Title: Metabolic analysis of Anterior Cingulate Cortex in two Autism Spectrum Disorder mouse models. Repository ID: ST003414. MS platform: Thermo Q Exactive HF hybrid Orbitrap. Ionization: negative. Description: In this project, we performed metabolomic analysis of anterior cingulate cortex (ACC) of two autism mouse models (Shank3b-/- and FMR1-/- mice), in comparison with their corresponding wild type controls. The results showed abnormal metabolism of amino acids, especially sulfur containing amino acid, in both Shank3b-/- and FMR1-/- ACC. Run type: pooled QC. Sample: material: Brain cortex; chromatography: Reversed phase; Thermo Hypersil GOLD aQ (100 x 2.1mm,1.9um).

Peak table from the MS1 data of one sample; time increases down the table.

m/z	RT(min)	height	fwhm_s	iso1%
871.6731	15.19	5.9e4	6	-
680.4160	15.21	1.6e5	7	-
778.5620	15.21	1.6e5	18	54
704.3799	15.21	1.6e5	12	49
902.5453	15.21	1.6e5	15	-
928.5587	15.21	1.3e5	22	55
748.4455	15.21	1.2e5	9	-
638.3694	15.21	1.2e5	7	-
567.4758	15.21	1.2e5	5	-
832.5725	15.21	1.1e5	9	-
596.3216	15.21	1.0e5	6	-
1005.6182	15.21	8.6e4	4	-
754.4567	15.21	8.1e4	4	-
602.4505	15.21	7.1e4	7	-
660.3896	15.21	7.1e4	12	-
746.4623	15.21	7.1e4	5	-
841.5816	15.22	2.7e5	15	-
681.3246	15.22	2.5e5	5	-
594.3435	15.22	2.3e5	6	-
592.3635	15.22	2.1e5	6	-
690.5095	15.22	2.0e5	10	47
599.0529	15.22	1.4e5	6	-
601.4495	15.22	9.9e4	7	-
865.5754	15.22	9.7e4	14	-
894.6237	15.22	8.4e4	14	-
697.2664	15.22	8.2e4	4	-
650.3685	15.22	7.6e4	13	-
929.4874	15.22	7.5e4	31	-
918.5367	15.22	7.3e4	18	-
858.4788	15.22	7.3e4	20	-
828.5764	15.22	7.3e4	17	-
917.5256	15.22	6.9e4	20	-
823.2941	15.22	6.0e4	20	-
891.5918	15.22	5.8e4	9	-
926.5405	15.22	5.1e4	5	-
816.4334	15.22	5.0e4	6	-
868.6053	15.24	2.5e5	14	37
912.4900	15.24	2.4e5	18	-
621.3035	15.24	2.3e5	6	-
931.4971	15.24	2.1e5	34	78
870.5156	15.24	2.0e5	21	-
862.6175	15.24	1.7e5	13	53
858.5881	15.24	1.6e5	20	-
532.2583	15.24	1.6e5	10	-
714.4675	15.24	1.6e5	9	-
622.3737	15.24	1.5e5	6	-
828.5061	15.24	1.5e5	25	46
699.2474	15.24	1.5e5	4	-
645.4571	15.24	1.4e5	8	-
812.5472	15.24	1.4e5	20	47
715.4652	15.24	1.4e5	8	-
702.3655	15.24	1.3e5	15	-
734.4617	15.24	1.1e5	6	-
646.4564	15.24	9.9e4	8	-
708.3493	15.24	8.7e4	13	122
676.3484	15.24	7.8e4	7	-
882.5879	15.24	7.8e4	15	-
502.2675	15.24	7.8e4	7	-
784.5160	15.24	7.6e4	19	-
690.3639	15.24	6.4e4	12	-
716.4596	15.24	5.8e4	6	-
866.4834	15.24	5.8e4	13	-
684.4243	15.24	4.9e4	14	-
847.5205	15.24	4.8e4	11	-
670.4569	15.25	2.8e5	9	-
692.4158	15.25	1.8e5	14	-
669.4609	15.25	1.4e5	8	-
533.2552	15.25	1.3e5	8	-
566.3852	15.25	1.3e5	5	-
531.2617	15.25	1.2e5	8	-
688.4672	15.25	1.1e5	7	-
848.5312	15.25	9.3e4	8	-
626.3337	15.25	9.3e4	4	-
764.5230	15.25	9.1e4	11	-
647.4548	15.25	8.7e4	10	-
740.5248	15.25	7.3e4	7	-
772.4067	15.25	6.9e4	19	-
886.6112	15.25	6.6e4	16	-
945.5004	15.25	6.6e4	15	-
546.3194	15.27	1.9e5	16	-
723.3732	15.27	1.7e5	10	45
930.5745	15.27	1.7e5	9	45
916.5209	15.27	1.4e5	21	-
848.4597	15.27	1.1e5	10	61
689.4654	15.27	1.0e5	10	65
707.6794	15.27	1.0e5	8	-
809.5193	15.27	7.9e4	19	-
779.6028	15.27	7.7e4	15	-
537.3216	15.27	7.5e4	11	-
646.2081	15.27	7.5e4	9	-
534.4893	15.27	7.3e4	6	-
617.1959	15.27	6.4e4	6	-
910.4740	15.27	6.4e4	15	-
642.3782	15.27	6.4e4	5	-
851.5292	15.27	4.6e4	13	-
580.2197	15.29	2.5e5	8	-
725.3906	15.29	2.4e5	6	41
947.5157	15.29	1.6e5	14	72
632.3625	15.29	1.6e5	6	-
786.4946	15.29	1.3e5	8	-
697.3608	15.29	1.1e5	4	-
903.4624	15.29	1.1e5	13	-
708.4466	15.29	9.8e4	4	-
867.5268	15.29	9.3e4	16	-
901.5325	15.29	8.9e4	41	-
663.2222	15.29	8.0e4	6	-
856.5753	15.29	7.7e4	8	-
662.4041	15.29	7.3e4	10	-
810.5307	15.29	7.0e4	19	-
586.3530	15.29	6.1e4	5	-
522.3576	15.30	2.9e5	6	29
664.3829	15.30	2.8e5	5	-
524.5140	15.30	2.5e5	9	-
519.2713	15.30	2.0e5	6	-
636.3895	15.30	1.7e5	7	34
630.3804	15.30	1.7e5	8	-
582.1158	15.30	1.7e5	5	-
582.6273	15.30	1.7e5	5	-
960.6341	15.30	1.6e5	4	-
893.6146	15.30	1.4e5	15	-
706.4311	15.30	1.2e5	10	-
616.3634	15.30	1.1e5	10	-
620.3925	15.30	1.1e5	11	-
584.3601	15.30	9.5e4	4	-
594.5120	15.30	9.4e4	7	-
585.3554	15.30	8.6e4	4	-
644.2379	15.30	6.7e4	5	-
680.3803	15.30	6.4e4	4	-
692.3403	15.30	5.8e4	14	-
749.4350	15.30	4.6e4	13	-
710.5601	15.31	2.4e5	10	44
852.5039	15.31	1.7e5	26	50
524.5050	15.31	1.3e5	9	-
534.3217	15.31	1.3e5	7	-
632.3931	15.31	1.2e5	8	-
965.5249	15.31	1.1e5	16	60
509.1897	15.31	9.4e4	4	-
594.3795	15.31	9.0e4	20	-
538.3157	15.31	7.9e4	4	-
682.3949	15.31	6.8e4	5	-
864.5054	15.31	5.4e4	12	-
650.3329	15.33	2.2e5	8	34
647.3313	15.33	2.0e5	17	-
541.3695	15.33	1.2e5	4	-
846.5169	15.33	1.0e5	18	-
646.3751	15.33	7.2e4	27	-
770.4634	15.33	6.4e4	10	-
782.5358	15.33	5.4e4	6	-
760.4918	15.34	2.8e5	5	47
850.5902	15.34	1.1e5	13	-
859.5924	15.34	1.0e5	20	-
660.3535	15.34	9.7e4	9	-
824.5842	15.34	9.3e4	10	48
625.3360	15.34	8.5e4	4	-
693.4163	15.34	7.9e4	4	-
861.6029	15.34	7.8e4	33	-
844.4988	15.34	7.2e4	19	-
953.4759	15.34	7.1e4	14	-
718.4334	15.34	6.6e4	7	-
749.3895	15.34	6.2e4	5	-
704.4200	15.34	4.4e4	2	-
590.3481	15.35	2.6e5	10	31
905.5071	15.35	1.5e5	22	48
621.5225	15.35	8.1e4	5	-
820.5153	15.35	7.7e4	14	-
547.3255	15.35	6.2e4	12	-
951.5417	15.35	4.8e4	4	-
856.4628	15.35	4.0e4	3	-
834.6292	15.35	3.6e4	5	-
929.5042	15.37	5.0e4	4	-
860.6008	15.37	1.7e5	35	-
897.4989	15.37	1.1e5	38	-
576.3690	15.37	1.1e5	7	-
564.2408	15.37	8.4e4	4	-
658.4106	15.37	5.5e4	3	-
575.4698	15.37	3.8e4	5	-
935.4603	15.37	3.6e4	3	-
676.4210	15.38	6.6e4	3	-
754.4685	15.38	6.1e4	13	-
647.3657	15.38	5.1e4	8	-
744.4110	15.38	5.0e4	13	-
761.5347	15.40	1.1e5	8	-
808.4793	15.40	1.0e5	23	39
534.3573	15.40	9.4e4	5	-
634.3742	15.40	7.8e4	13	-
522.3207	15.40	6.5e4	7	-
644.3953	15.40	6.3e4	15	66
627.5349	15.40	6.1e4	9	-
590.5348	15.40	1.6e5	5	48
550.3158	15.40	1.1e5	9	-
732.4482	15.40	8.0e4	13	-
784.4796	15.40	7.2e4	8	-
986.5450	15.40	5.6e4	10	-
664.4604	15.40	5.5e4	12	-
646.4085	15.40	4.7e4	5	-
705.4241	15.40	4.1e4	4	-
585.1990	15.42	2.5e5	8	48
696.4901	15.42	1.8e5	8	62
604.5503	15.42	1.2e5	6	33
674.3661	15.42	8.6e4	11	-
664.5720	15.42	5.9e4	4	-
888.5416	15.43	2.7e5	5	57
610.5424	15.43	2.4e5	8	38
676.3838	15.43	1.1e5	20	-
573.2877	15.43	9.1e4	8	51
502.2924	15.43	8.6e4	9	-
774.6215	15.43	6.4e4	20	-
833.6403	15.43	5.9e4	5	-
596.2515	15.43	4.3e4	4	-
541.3429	15.45	2.8e5	6	29
912.6187	15.45	2.8e5	9	56
600.5140	15.45	2.2e5	9	44
679.4090	15.45	1.5e5	11	-
865.6148	15.45	1.3e5	12	-
944.4750	15.45	1.0e5	11	58
952.5767	15.45	7.8e4	8	-
607.1539	15.45	7.5e4	16	111
664.3964	15.45	7.0e4	9	-
875.5182	15.45	6.3e4	9	69
790.4291	15.45	5.1e4	5	-
872.5420	15.47	2.5e5	8	47
723.4183	15.47	2.5e5	11	-
725.3084	15.47	1.8e5	8	71
586.3778	15.47	1.7e5	9	-
587.3763	15.47	1.7e5	8	60
529.2812	15.47	1.7e5	10	43
629.3859	15.47	1.5e5	23	-
835.3674	15.47	1.4e5	28	72
585.3716	15.47	1.3e5	4	-
521.3607	15.47	1.2e5	7	-
563.3755	15.47	1.2e5	7	-
631.3827	15.47	1.2e5	9	-
564.3713	15.47	1.2e5	8	-
725.4158	15.47	1.1e5	8	36
783.4047	15.47	1.1e5	9	77
783.3346	15.47	9.4e4	9	62
769.3151	15.47	9.3e4	9	63
515.3198	15.47	9.0e4	4	-
903.4904	15.47	8.9e4	7	-
519.3675	15.47	8.6e4	7	-
817.3044	15.47	8.6e4	8	56
565.3690	15.47	8.3e4	9	-
771.3508	15.47	8.0e4	10	64
782.4045	15.47	7.7e4	11	-
636.4585	15.47	7.6e4	9	-
562.3760	15.47	7.5e4	7	-
763.4068	15.47	6.8e4	5	-
742.3932	15.47	6.4e4	11	-
1005.5558	15.47	6.2e4	13	-
897.6004	15.47	5.8e4	6	-
927.5798	15.47	5.4e4	6	-
643.3991	15.47	3.8e4	6	-
652.3834	15.47	3.7e4	6	-
620.4474	15.47	3.6e4	8	-
688.3783	15.48	2.0e5	5	38
848.5010	15.48	1.7e5	10	43
564.3327	15.48	1.7e5	6	-
739.3969	15.48	1.3e5	11	-
740.3952	15.48	1.2e5	8	-
790.1353	15.48	1.1e5	8	113
711.4380	15.48	9.7e4	13	-
520.3643	15.48	9.1e4	7	-
673.4227	15.48	7.8e4	5	-
849.3294	15.48	7.3e4	8	70
753.4103	15.48	7.1e4	13	-
711.4011	15.48	7.0e4	11	-
755.3425	15.48	6.9e4	8	-
791.1376	15.48	5.8e4	7	108
827.4141	15.48	5.8e4	7	-
826.5271	15.48	5.8e4	21	-
758.4458	15.48	5.5e4	6	-
535.3534	15.48	5.0e4	14	-
752.4124	15.48	4.9e4	10	-
674.3975	15.48	4.8e4	6	-
776.5568	15.50	7.9e4	11	-
817.4128	15.50	5.1e4	7	-
590.4153	15.50	4.8e4	10	-
653.3766	15.50	4.7e4	11	-
502.1856	15.50	4.4e4	8	-
826.4141	15.50	4.4e4	6	-
698.3842	15.50	4.3e4	4	-
709.4045	15.51	7.7e4	12	-
681.5101	15.51	6.4e4	5	-
891.6082	15.51	4.4e4	4	-
969.6283	15.52	1.0e5	6	81
585.3802	15.52	1.0e5	8	-
675.3726	15.52	7.0e4	13	-
811.4963	15.52	6.4e4	6	-
629.5126	15.52	4.9e4	3	-
894.4795	15.52	4.2e4	8	-
635.4214	15.52	3.9e4	11	-
896.4953	15.53	1.6e5	37	-
605.4931	15.53	7.8e4	3	-
778.5998	15.53	6.4e4	13	-
755.4079	15.53	5.4e4	7	-
987.6361	15.53	4.8e4	6	82
712.4389	15.53	4.5e4	8	-
689.5606	15.53	4.3e4	3	-
784.5155	15.53	3.7e4	3	-
614.3475	15.53	3.7e4	7	-
895.7742	15.54	2.9e5	5	61
684.4778	15.54	2.8e5	6	70
683.4784	15.54	2.6e5	6	-
571.4948	15.54	2.0e5	6	42
949.6692	15.54	2.0e5	5	64
656.4832	15.54	1.6e5	6	55
655.4830	15.54	1.2e5	6	-
650.4601	15.54	1.1e5	5	67
660.4338	15.54	7.8e4	4	63
931.6340	15.54	7.2e4	6	66
687.5172	15.54	6.5e4	4	-
756.4121	15.54	6.4e4	4	-
643.5279	15.54	5.8e4	4	-
649.4737	15.54	5.8e4	4	-
519.1041	15.54	5.3e4	31	-
746.3186	15.54	5.3e4	20	-
948.6714	15.54	5.0e4	3	-
990.7333	15.54	4.9e4	4	-
734.4600	15.54	4.8e4	11	-
570.4973	15.54	4.5e4	4	-
775.4066	15.54	4.5e4	10	-
671.5229	15.55	9.5e4	5	-
875.6857	15.55	8.7e4	4	65
981.6982	15.55	8.4e4	5	84
663.4523	15.55	8.0e4	14	-
672.4262	15.55	6.7e4	6	-
963.5089	15.55	6.7e4	48	-
751.5493	15.55	6.6e4	13	-
670.4105	15.55	5.9e4	3	-
647.4778	15.55	5.8e4	3	-
641.4664	15.55	4.9e4	2	-
830.5213	15.56	2.3e5	12	43
736.4942	15.56	2.3e5	6	48
853.6594	15.56	4.9e4	11	-
574.3533	15.56	4.4e4	4	-
853.5070	15.56	3.9e4	10	-
693.4444	15.56	3.5e4	6	-
636.3901	15.57	2.1e5	9	32
786.5319	15.57	1.5e5	8	44
776.4388	15.57	1.5e5	10	45
768.4862	15.57	6.5e4	8	-
714.4373	15.57	4.9e4	27	-
929.5121	15.58	1.1e5	9	72
660.3893	15.58	8.6e4	9	-
615.5349	15.58	6.6e4	3	-
622.3740	15.59	1.9e5	9	31
780.5206	15.59	1.1e5	6	47
740.5693	15.59	6.5e4	4	-
640.2413	15.59	4.9e4	9	-
762.5303	15.60	8.6e4	17	-
932.5001	15.60	8.0e4	13	-
955.4264	15.60	5.0e4	6	-
892.4883	15.60	4.8e4	9	-
828.5772	15.60	3.7e4	6	-
931.5186	15.61	1.5e5	11	-
530.3265	15.61	1.1e5	24	33
816.4512	15.61	8.2e4	9	59
858.5517	15.61	5.7e4	4	-
869.5415	15.61	5.1e4	12	-
852.5429	15.61	5.0e4	14	-
995.4405	15.61	4.8e4	6	-
904.5564	15.61	4.1e4	4	-
850.4874	15.61	4.1e4	5	-
871.5577	15.61	3.9e4	10	-
932.5877	15.62	1.6e5	8	58
777.3429	15.62	1.5e5	88	-
845.6100	15.62	6.7e4	16	-
703.4577	15.62	6.0e4	6	-
834.5814	15.62	4.8e4	4	-
940.5944	15.62	4.7e4	9	-
745.5047	15.62	4.6e4	9	-
618.3788	15.62	3.9e4	6	-
642.2410	15.62	3.0e4	6	-
812.5467	15.64	1.5e5	16	63
815.5943	15.64	1.1e5	9	-
852.6587	15.64	6.6e4	14	-
774.4930	15.64	5.8e4	9	-
534.3573	15.64	4.6e4	3	-
738.4731	15.64	4.0e4	3	-
819.5226	15.65	1.8e5	13	-
924.4747	15.65	1.4e5	31	-
915.5857	15.65	1.3e5	14	-
720.5090	15.65	1.0e5	24	-
840.5381	15.65	1.0e5	17	50
647.3645	15.65	1.0e5	30	-
865.5735	15.65	8.6e4	11	-
878.5551	15.65	8.3e4	8	-
832.6088	15.65	7.7e4	17	-
772.5157	15.65	6.3e4	15	-
742.3239	15.65	4.7e4	16	-
818.5011	15.65	4.7e4	5	-
824.4732	15.65	4.4e4	8	-
782.5352	15.65	4.3e4	6	-
894.5538	15.65	4.0e4	3	-
645.4018	15.65	3.8e4	11	-
944.9345	15.65	3.8e4	4	-
763.5346	15.65	3.8e4	6	-
743.3224	15.65	3.7e4	11	-
804.5214	15.66	1.9e5	7	47
935.6707	15.66	1.8e5	6	77
